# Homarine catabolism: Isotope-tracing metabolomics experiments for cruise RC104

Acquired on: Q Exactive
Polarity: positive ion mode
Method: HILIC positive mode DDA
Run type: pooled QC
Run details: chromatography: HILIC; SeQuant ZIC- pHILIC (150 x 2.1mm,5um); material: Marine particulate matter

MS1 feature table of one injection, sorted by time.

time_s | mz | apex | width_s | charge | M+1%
1374 | 248.9838 | 1.1e4 | 76 | - | -
1374 | 178.9687 | 1.0e4 | 179 | - | -
1374 | 297.9481 | 8.8e3 | 99 | - | -
1376 | 180.0028 | 2.6e4 | 71 | - | -
1376 | 120.0432 | 7.6e3 | 59 | - | -
1377 | 199.9961 | 4.6e4 | 265 | 1 | 13
1377 | 197.0169 | 3.4e4 | 370 | - | -
1377 | 174.0009 | 2.1e4 | 72 | - | -
1377 | 256.9875 | 1.1e4 | 97 | - | -
1377 | 204.9944 | 9.0e3 | 64 | - | -
1377 | 323.9338 | 6.5e3 | 16 | - | -
1378 | 144.0429 | 2.6e4 | 292 | - | -
1378 | 263.9607 | 2.2e4 | 96 | - | -
1378 | 205.9910 | 9.1e3 | 79 | - | -
1378 | 184.0293 | 7.2e3 | 31 | - | -
1378 | 141.0221 | 6.6e3 | 23 | - | -
1378 | 178.9628 | 6.6e3 | 21 | - | -
1380 | 160.0036 | 1.1e4 | 42 | - | -
1380 | 303.9589 | 7.4e3 | 18 | - | -
1380 | 156.0028 | 6.8e3 | 30 | - | -
1381 | 203.9934 | 6.0e4 | 222 | - | -
1381 | 217.0076 | 2.2e4 | 368 | - | -
1381 | 257.9864 | 2.0e4 | 93 | - | -
1381 | 229.9499 | 1.4e4 | 48 | - | -
1381 | 449.9108 | 7.4e3 | 49 | - | -
1381 | 333.9308 | 7.0e3 | 24 | - | -
1383 | 165.0640 | 1.8e4 | 68 | - | -
1383 | 152.1282 | 7.7e3 | 21 | - | -
1383 | 122.9690 | 7.2e3 | 30 | - | -
1384 | 145.0188 | 2.4e4 | 121 | - | -
1384 | 244.0237 | 1.4e4 | 14 | - | -
1384 | 132.1020 | 1.3e4 | 45 | - | -
1384 | 138.0550 | 1.3e4 | 18 | - | -
1384 | 158.9861 | 9.9e3 | 24 | - | -
1384 | 138.0275 | 9.4e3 | 21 | - | -
1384 | 252.1441 | 9.4e3 | 25 | - | -
1384 | 60.0645 | 7.4e3 | 18 | - | -
1384 | 245.9275 | 6.9e3 | 11 | - | -
1384 | 95.5460 | 6.8e3 | 9 | - | -
1386 | 201.0301 | 3.7e4 | 341 | - | -
